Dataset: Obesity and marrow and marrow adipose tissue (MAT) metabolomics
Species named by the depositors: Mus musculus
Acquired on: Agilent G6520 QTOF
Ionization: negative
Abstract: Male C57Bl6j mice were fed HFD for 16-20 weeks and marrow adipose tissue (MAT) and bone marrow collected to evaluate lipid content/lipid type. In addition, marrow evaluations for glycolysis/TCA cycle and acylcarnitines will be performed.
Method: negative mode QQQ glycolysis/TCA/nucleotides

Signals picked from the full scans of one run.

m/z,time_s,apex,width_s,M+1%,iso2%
156.024,1001,1.1e4,20,-,-
628.120,1001,9.2e3,16,-,-
703.034,1001,8.5e3,32,-,-
995.112,1001,5.9e3,27,-,-
683.052,1005,5.9e3,43,39,29
643.096,1006,5.4e4,28,39,26
651.087,1018,5.3e3,39,46,-
164.013,1019,5.0e4,35,13,-
486.064,1019,5.8e3,26,-,-
291.086,1026,4.1e5,36,11,2
1011.089,1026,1.2e4,27,41,23
1027.063,1026,1.0e4,22,34,20
513.031,1026,9.6e3,26,36,-
333.027,1026,9.3e3,30,17,-
719.009,1026,9.1e3,52,-,-
973.135,1026,8.9e3,34,-,-
663.068,1026,8.2e3,23,21,-
1049.043,1026,6.6e3,35,40,29
734.983,1026,4.8e3,42,29,-
329.033,1027,4.7e5,28,11,3
659.073,1027,1.8e5,22,22,7
366.989,1027,3.7e4,44,13,-
681.053,1027,3.3e4,43,30,-
697.027,1027,3.3e4,27,25,12
989.112,1027,2.5e4,11,35,14
494.053,1027,1.8e4,22,37,-
670.063,1027,9.6e3,22,49,-
659.574,1027,9.6e3,20,17,12
505.044,1027,9.3e3,27,40,-
284.035,1027,6.9e3,35,23,-
678.051,1027,6.0e3,22,50,-
313.055,1043,1.2e5,7,24,20
335.037,1043,1.2e4,8,24,22
627.117,1043,9.8e3,6,42,44
347.006,1046,4.7e4,7,14,41
344.008,1046,1.8e4,7,14,3
353.071,1046,4.8e3,6,-,-
368.988,1047,5.9e3,9,23,39
133.015,1047,5.2e3,8,-,-
384.962,1047,4.9e3,8,-,-
